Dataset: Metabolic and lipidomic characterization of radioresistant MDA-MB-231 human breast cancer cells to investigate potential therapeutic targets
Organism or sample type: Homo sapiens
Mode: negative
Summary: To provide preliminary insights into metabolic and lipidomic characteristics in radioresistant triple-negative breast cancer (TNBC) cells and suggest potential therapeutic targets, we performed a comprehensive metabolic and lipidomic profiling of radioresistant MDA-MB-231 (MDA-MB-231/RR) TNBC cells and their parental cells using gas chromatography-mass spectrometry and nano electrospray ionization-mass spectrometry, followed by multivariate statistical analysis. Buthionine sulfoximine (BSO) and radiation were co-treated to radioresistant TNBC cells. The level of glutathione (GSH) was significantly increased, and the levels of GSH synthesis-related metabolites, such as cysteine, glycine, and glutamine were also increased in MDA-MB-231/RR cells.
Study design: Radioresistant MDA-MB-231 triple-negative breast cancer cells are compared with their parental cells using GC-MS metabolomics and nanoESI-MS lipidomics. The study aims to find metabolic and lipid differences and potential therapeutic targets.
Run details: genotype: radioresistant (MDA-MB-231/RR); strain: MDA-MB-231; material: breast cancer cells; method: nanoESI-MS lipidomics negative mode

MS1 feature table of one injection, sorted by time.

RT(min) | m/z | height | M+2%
1.03 | 618.2 | 3.0e3 | -
1.04 | 790.5 | 5.4e3 | -
1.04 | 592.1 | 4.6e3 | -
1.04 | 614.2 | 4.4e3 | -
1.04 | 775.9 | 3.3e3 | -
1.04 | 591.5 | 3.3e3 | -
1.04 | 745.5 | 2.9e3 | -
1.04 | 549.5 | 2.8e3 | -
1.04 | 558.0 | 4.3e3 | -
1.04 | 835.6 | 4.3e3 | -
1.04 | 540.1 | 4.0e3 | -
1.04 | 883.6 | 3.5e3 | -
1.04 | 1061.4 | 3.1e3 | -
1.04 | 634.8 | 2.8e3 | -
1.04 | 534.0 | 2.7e3 | -
1.04 | 761.3 | 5.5e3 | -
1.04 | 576.1 | 4.4e3 | -
1.04 | 595.6 | 4.0e3 | -
1.04 | 783.8 | 3.7e3 | -
1.04 | 774.5 | 3.5e3 | -
1.04 | 511.9 | 2.7e3 | -
1.04 | 578.1 | 5.2e3 | -
1.04 | 807.0 | 5.6e3 | -
1.04 | 538.8 | 4.3e3 | -
1.04 | 834.4 | 3.7e3 | -
1.04 | 637.1 | 2.6e3 | -
1.05 | 760.8 | 6.1e3 | -
1.05 | 749.6 | 4.1e3 | -
1.05 | 591.9 | 3.6e3 | -
1.05 | 569.2 | 3.4e3 | -
1.05 | 775.2 | 2.7e3 | -
1.05 | 818.4 | 4.8e3 | -
1.05 | 598.4 | 3.2e3 | -
1.05 | 1067.8 | 2.9e3 | -
1.05 | 600.2 | 3.7e3 | -
1.05 | 861.5 | 2.9e3 | -
1.05 | 588.1 | 5.5e3 | -
1.05 | 511.3 | 4.1e3 | -
1.05 | 1042.9 | 3.1e3 | -
1.05 | 791.5 | 3.1e3 | -
1.05 | 618.0 | 3.1e3 | -
1.05 | 836.6 | 2.9e3 | -
1.06 | 582.5 | 6.8e3 | -
1.06 | 746.6 | 4.5e3 | -
1.06 | 630.3 | 2.8e3 | -
1.06 | 556.9 | 5.5e3 | -
1.06 | 785.1 | 5.2e3 | -
1.06 | 597.2 | 3.3e3 | -
1.06 | 630.1 | 2.7e3 | -
1.06 | 839.5 | 2.6e3 | -
1.06 | 581.1 | 2.5e3 | -
1.06 | 560.6 | 5.6e3 | -
1.06 | 749.7 | 3.4e3 | -
1.06 | 533.3 | 3.2e3 | -
1.06 | 888.7 | 2.8e3 | -
1.06 | 789.7 | 5.6e3 | -
1.06 | 617.2 | 4.0e3 | -
1.06 | 1042.5 | 3.1e3 | -
1.06 | 844.4 | 2.8e3 | -
1.06 | 628.4 | 2.5e3 | -
1.06 | 835.9 | 3.6e3 | -
1.06 | 766.5 | 2.9e3 | -
1.06 | 550.7 | 2.9e3 | -
1.06 | 634.0 | 2.7e3 | -
1.07 | 578.3 | 4.9e3 | -
1.07 | 582.1 | 4.6e3 | -
1.07 | 615.3 | 3.6e3 | -
1.07 | 590.4 | 3.5e3 | -
1.07 | 512.3 | 2.7e3 | -
1.07 | 1012.6 | 2.7e3 | -
1.07 | 559.3 | 6.4e3 | -
1.07 | 539.3 | 5.9e3 | -
1.07 | 598.2 | 3.5e3 | -
1.07 | 833.5 | 3.1e3 | -
1.07 | 883.6 | 2.7e3 | -
1.07 | 759.6 | 5.1e3 | -
1.07 | 549.9 | 3.9e3 | -
1.07 | 510.3 | 3.6e3 | -
1.07 | 806.3 | 3.6e3 | -
1.07 | 722.6 | 3.6e3 | -
1.07 | 789.5 | 6.4e3 | -
1.07 | 596.3 | 6.3e3 | -
1.07 | 568.2 | 6.0e3 | -
1.07 | 887.6 | 5.3e3 | -
1.07 | 556.8 | 4.6e3 | -
1.07 | 721.6 | 3.5e3 | -
1.07 | 776.4 | 3.4e3 | -
1.07 | 804.9 | 2.5e3 | -
1.07 | 606.9 | 7.0e3 | -
1.07 | 509.2 | 5.3e3 | -
1.07 | 863.8 | 4.1e3 | -
1.07 | 633.8 | 2.7e3 | -
1.08 | 809.4 | 4.5e3 | -
1.08 | 836.4 | 3.5e3 | -
1.08 | 750.6 | 3.7e3 | -
1.08 | 1013.7 | 3.1e3 | -
1.08 | 577.2 | 3.1e3 | -
1.08 | 635.2 | 2.8e3 | -
1.08 | 640.9 | 2.7e3 | -
1.08 | 582.7 | 6.7e3 | -
1.08 | 560.3 | 5.4e3 | -
1.08 | 593.4 | 3.9e3 | -
1.08 | 576.2 | 3.7e3 | -
1.08 | 581.4 | 3.1e3 | -
1.08 | 888.6 | 3.1e3 | -
1.08 | 886.7 | 5.8e3 | -
1.08 | 807.3 | 5.7e3 | -
1.08 | 758.1 | 4.3e3 | -
1.08 | 640.0 | 3.4e3 | -
1.08 | 831.4 | 3.0e3 | -
1.08 | 1064.3 | 2.8e3 | -
1.08 | 693.5 | 2.6e3 | -
1.09 | 632.8 | 4.4e3 | -
1.09 | 819.5 | 3.5e3 | -
1.09 | 716.5 | 2.7e3 | -
1.09 | 808.8 | 4.7e3 | -
1.09 | 534.2 | 4.2e3 | -
1.09 | 833.5 | 4.0e3 | -
1.09 | 595.8 | 3.7e3 | -
1.09 | 605.1 | 3.3e3 | -
1.09 | 844.5 | 3.1e3 | -
1.09 | 612.2 | 6.2e3 | -
1.09 | 887.7 | 5.6e3 | -
1.09 | 806.7 | 3.9e3 | -
1.09 | 552.1 | 3.8e3 | -
1.09 | 592.4 | 3.5e3 | -
1.09 | 617.3 | 3.0e3 | -
1.09 | 1041.6 | 2.6e3 | -
1.09 | 607.5 | 5.7e3 | -
1.09 | 784.1 | 4.0e3 | -
1.09 | 864.5 | 3.2e3 | -
1.09 | 626.2 | 2.9e3 | -
1.09 | 805.2 | 2.8e3 | -
1.09 | 773.6 | 2.7e3 | -
1.09 | 748.7 | 6.2e3 | -
1.09 | 759.6 | 6.1e3 | -
1.10 | 789.7 | 5.0e3 | -
1.10 | 538.5 | 5.0e3 | -
1.10 | 597.7 | 3.5e3 | -
1.10 | 816.4 | 2.8e3 | -
1.10 | 1041.8 | 2.8e3 | -
1.10 | 792.5 | 2.8e3 | -
1.10 | 886.6 | 5.7e3 | -
1.10 | 633.3 | 4.2e3 | -
1.10 | 537.8 | 4.0e3 | -
1.10 | 836.7 | 2.9e3 | -
1.10 | 609.3 | 7.0e3 | -
1.10 | 607.1 | 6.5e3 | -
1.10 | 567.4 | 5.7e3 | -
1.10 | 836.1 | 3.8e3 | -
1.10 | 750.7 | 3.3e3 | -
1.10 | 642.1 | 3.1e3 | -
1.10 | 609.8 | 4.2e3 | -
1.10 | 863.7 | 3.7e3 | -
1.10 | 631.9 | 3.5e3 | -
1.10 | 599.4 | 2.9e3 | -
1.10 | 791.5 | 2.6e3 | -
1.10 | 592.2 | 5.0e3 | -
1.10 | 758.6 | 3.6e3 | -
1.10 | 631.1 | 3.5e3 | -
1.10 | 873.6 | 2.6e3 | -
1.11 | 559.0 | 6.8e3 | -
1.11 | 807.4 | 6.5e3 | -
1.11 | 886.7 | 6.4e3 | -
1.11 | 614.0 | 5.5e3 | -
1.11 | 1068.2 | 3.1e3 | -
1.11 | 1038.7 | 3.0e3 | -
1.11 | 811.3 | 2.6e3 | -
1.11 | 831.3 | 2.6e3 | -
1.11 | 614.2 | 5.6e3 | -
1.11 | 550.2 | 3.9e3 | -
1.11 | 719.5 | 3.6e3 | -
1.11 | 1063.5 | 3.2e3 | -
1.11 | 863.9 | 2.9e3 | -
1.11 | 748.7 | 5.5e3 | -
1.11 | 587.8 | 5.0e3 | -
1.11 | 534.0 | 3.2e3 | -
1.11 | 774.3 | 3.1e3 | -
1.11 | 1088.4 | 2.6e3 | -
1.11 | 582.2 | 4.7e3 | -
1.11 | 549.0 | 3.9e3 | -
1.11 | 630.7 | 3.8e3 | -
1.11 | 861.6 | 3.0e3 | -
1.11 | 831.0 | 2.6e3 | -
1.12 | 538.7 | 4.8e3 | -
1.12 | 758.3 | 4.7e3 | -
1.12 | 632.9 | 3.9e3 | -
1.12 | 1065.4 | 3.0e3 | -
1.12 | 538.2 | 5.9e3 | -
1.12 | 775.6 | 4.1e3 | -
1.12 | 1037.9 | 3.2e3 | -
1.12 | 605.9 | 3.1e3 | -
1.12 | 719.8 | 2.6e3 | -
1.12 | 595.2 | 5.7e3 | -
1.12 | 566.9 | 4.9e3 | -
1.12 | 634.1 | 2.7e3 | -
1.12 | 811.8 | 2.6e3 | -
1.12 | 1038.0 | 2.6e3 | -
1.12 | 596.4 | 5.0e3 | -
1.12 | 776.5 | 3.4e3 | -
1.12 | 1066.5 | 3.2e3 | -
1.12 | 836.4 | 2.6e3 | -
1.12 | 533.4 | 2.6e3 | -
1.12 | 719.6 | 5.8e3 | -
1.12 | 579.1 | 3.8e3 | -
1.12 | 509.4 | 3.7e3 | -
1.12 | 580.9 | 3.7e3 | -
1.12 | 790.7 | 3.6e3 | -
1.12 | 766.6 | 3.1e3 | -
1.12 | 804.5 | 2.9e3 | -
1.12 | 716.6 | 2.7e3 | -
1.12 | 746.5 | 2.7e3 | -
1.13 | 578.1 | 5.8e3 | -
1.13 | 607.9 | 5.4e3 | -
1.13 | 568.1 | 5.2e3 | -
1.13 | 589.8 | 4.1e3 | -
1.13 | 640.1 | 3.1e3 | -
1.13 | 761.3 | 5.9e3 | -
1.13 | 588.1 | 5.0e3 | -
1.13 | 1040.6 | 3.4e3 | -
1.13 | 1067.8 | 3.2e3 | -
1.13 | 693.7 | 3.1e3 | -
1.13 | 624.1 | 2.9e3 | -
1.13 | 748.1 | 2.8e3 | -
1.13 | 633.5 | 2.6e3 | -
1.13 | 1061.9 | 2.5e3 | -
1.13 | 886.6 | 5.7e3 | -
1.13 | 509.4 | 4.1e3 | -
1.13 | 581.1 | 3.6e3 | -
1.13 | 618.1 | 3.2e3 | -
1.13 | 628.1 | 3.0e3 | -
1.13 | 1012.4 | 2.9e3 | -
1.13 | 833.0 | 2.7e3 | -
1.13 | 590.3 | 4.4e3 | -
1.13 | 744.7 | 3.0e3 | -
1.13 | 805.8 | 2.9e3 | -
1.13 | 569.2 | 2.6e3 | -
1.13 | 512.1 | 2.5e3 | -
1.13 | 610.3 | 6.1e3 | -
1.13 | 760.9 | 5.4e3 | -
1.13 | 784.6 | 3.6e3 | -
1.13 | 774.6 | 3.4e3 | -
1.13 | 631.2 | 3.3e3 | -
1.13 | 811.3 | 2.6e3 | -
1.14 | 538.0 | 5.5e3 | -
1.14 | 613.0 | 5.2e3 | -
1.14 | 784.9 | 4.7e3 | -
1.14 | 576.2 | 3.4e3 | -
1.14 | 820.5 | 2.7e3 | -
1.14 | 624.6 | 2.6e3 | -
1.14 | 614.8 | 2.6e3 | -
1.14 | 616.1 | 6.6e3 | -
1.14 | 509.1 | 6.6e3 | -
1.14 | 596.3 | 6.1e3 | -
1.14 | 718.6 | 5.9e3 | -
1.14 | 863.7 | 4.6e3 | -
1.14 | 750.6 | 4.3e3 | -
1.14 | 593.6 | 3.7e3 | -
1.14 | 806.3 | 3.5e3 | -
1.14 | 819.4 | 3.1e3 | -
1.14 | 640.0 | 2.9e3 | -
1.14 | 1063.8 | 2.7e3 | -
1.14 | 605.9 | 2.6e3 | -
1.14 | 588.6 | 3.3e3 | -
1.14 | 1040.2 | 2.8e3 | -
1.14 | 607.1 | 5.6e3 | -
1.14 | 633.2 | 3.0e3 | -
1.14 | 1038.6 | 2.7e3 | -
1.14 | 764.5 | 2.6e3 | -
1.15 | 612.4 | 5.3e3 | -
1.15 | 613.3 | 4.5e3 | -
1.15 | 835.5 | 4.5e3 | -
1.15 | 1065.7 | 3.8e3 | -
1.15 | 1063.1 | 2.6e3 | -
1.15 | 745.6 | 2.6e3 | -
1.15 | 761.1 | 5.4e3 | -
1.15 | 587.8 | 5.0e3 | -
1.15 | 567.2 | 4.6e3 | -
1.15 | 580.2 | 4.2e3 | -
1.15 | 508.5 | 2.9e3 | -
1.15 | 626.2 | 2.8e3 | -
1.15 | 820.5 | 2.5e3 | -
1.15 | 582.2 | 5.2e3 | -
1.15 | 775.6 | 4.4e3 | -
1.15 | 558.3 | 4.1e3 | -
1.15 | 887.3 | 3.4e3 | -
1.15 | 716.7 | 3.1e3 | -
1.15 | 759.5 | 4.5e3 | -
1.15 | 551.4 | 3.2e3 | -
1.15 | 1062.8 | 2.7e3 | -
1.15 | 766.5 | 3.7e3 | -
1.15 | 1012.5 | 3.0e3 | -
1.16 | 789.3 | 6.3e3 | -
1.16 | 568.2 | 6.2e3 | -
1.16 | 511.1 | 5.0e3 | -
1.16 | 1088.4 | 3.6e3 | -
1.16 | 861.7 | 3.6e3 | -
1.16 | 598.0 | 2.9e3 | -
1.16 | 721.6 | 2.9e3 | -
1.16 | 612.1 | 6.4e3 | -
1.16 | 578.3 | 5.3e3 | -
1.16 | 810.5 | 4.1e3 | -
1.16 | 631.0 | 3.4e3 | -
1.16 | 1066.9 | 3.3e3 | -
1.16 | 757.5 | 3.2e3 | -
1.16 | 693.5 | 3.1e3 | -
1.16 | 764.7 | 2.7e3 | -
1.16 | 616.3 | 6.0e3 | -
1.16 | 557.0 | 4.8e3 | -
1.16 | 595.7 | 3.3e3 | -
1.16 | 625.8 | 2.6e3 | -
1.16 | 539.0 | 6.2e3 | -
1.16 | 596.0 | 4.6e3 | -
1.16 | 579.9 | 3.6e3 | -
1.16 | 593.1 | 3.2e3 | -
1.16 | 635.0 | 2.8e3 | -
1.16 | 595.4 | 5.7e3 | -
1.16 | 789.6 | 5.6e3 | -
1.16 | 818.4 | 5.4e3 | -
1.16 | 540.2 | 3.9e3 | -
1.16 | 1042.3 | 2.7e3 | -
1.17 | 808.3 | 6.1e3 | -
1.17 | 608.1 | 6.5e3 | -
1.17 | 590.1 | 5.0e3 | -
1.17 | 863.7 | 4.7e3 | -
1.17 | 1039.6 | 2.7e3 | -
1.17 | 618.3 | 2.6e3 | -
1.17 | 558.0 | 3.9e3 | -
1.17 | 593.2 | 3.5e3 | -
1.17 | 834.5 | 3.4e3 | -
1.17 | 606.9 | 6.2e3 | -
1.17 | 559.6 | 5.3e3 | -
1.17 | 790.7 | 4.0e3 | -
1.17 | 749.6 | 3.0e3 | -
1.17 | 606.0 | 3.0e3 | -
1.17 | 589.3 | 2.9e3 | -
1.17 | 640.9 | 2.5e3 | -
1.18 | 615.2 | 3.9e3 | -
1.18 | 774.6 | 3.4e3 | -
1.18 | 588.8 | 3.3e3 | -
1.18 | 722.6 | 4.2e3 | -
1.18 | 1066.0 | 3.4e3 | -
1.18 | 552.5 | 2.8e3 | -
1.18 | 784.5 | 3.3e3 | -
1.18 | 746.6 | 3.0e3 | -
1.18 | 626.4 | 3.0e3 | -
1.18 | 551.9 | 2.9e3 | -
1.18 | 635.0 | 2.6e3 | -
1.18 | 1087.7 | 2.6e3 | -
1.18 | 886.8 | 4.6e3 | -
1.18 | 597.1 | 3.7e3 | -
1.18 | 774.4 | 3.1e3 | -
1.18 | 623.9 | 3.0e3 | -
1.18 | 1043.7 | 3.0e3 | -
1.18 | 553.1 | 2.8e3 | -
1.18 | 599.3 | 2.6e3 | -
1.18 | 887.8 | 4.8e3 | -
1.19 | 538.2 | 5.7e3 | -
1.19 | 818.5 | 5.0e3 | -
1.19 | 863.5 | 4.2e3 | -
1.19 | 719.6 | 4.1e3 | -
1.19 | 508.6 | 4.0e3 | -
1.19 | 634.2 | 3.1e3 | -
1.19 | 590.2 | 5.1e3 | -
1.19 | 805.6 | 3.9e3 | -
1.19 | 511.0 | 4.1e3 | -
1.19 | 761.7 | 3.8e3 | -
1.19 | 750.7 | 3.7e3 | -
1.19 | 510.1 | 3.4e3 | -
1.19 | 745.6 | 3.1e3 | -
1.19 | 773.6 | 3.0e3 | -
1.19 | 593.5 | 2.9e3 | -
1.19 | 605.0 | 2.8e3 | -
1.19 | 886.3 | 2.8e3 | -
1.19 | 1013.6 | 2.8e3 | -
1.19 | 807.6 | 6.2e3 | -
1.19 | 611.8 | 5.5e3 | -
1.19 | 887.6 | 5.3e3 | -
1.19 | 540.2 | 3.4e3 | -
1.19 | 716.7 | 3.1e3 | -
1.19 | 865.5 | 2.6e3 | -
1.19 | 789.5 | 6.6e3 | -
1.19 | 616.2 | 6.4e3 | -
1.19 | 1068.6 | 2.8e3 | -
1.19 | 1030.3 | 2.7e3 | -
1.19 | 832.9 | 2.6e3 | -
1.19 | 1067.7 | 2.6e3 | -
1.20 | 610.0 | 6.9e3 | -
1.20 | 1040.6 | 3.5e3 | -
1.20 | 721.6 | 3.5e3 | -
1.20 | 742.6 | 3.0e3 | -
1.20 | 784.1 | 4.5e3 | -
1.20 | 551.1 | 3.8e3 | -
1.20 | 1066.3 | 3.7e3 | -
1.20 | 567.7 | 3.6e3 | -
1.20 | 533.0 | 3.2e3 | -
1.20 | 762.6 | 2.8e3 | -
1.20 | 766.6 | 2.8e3 | -
1.20 | 575.9 | 4.0e3 | -
1.20 | 618.0 | 3.1e3 | -
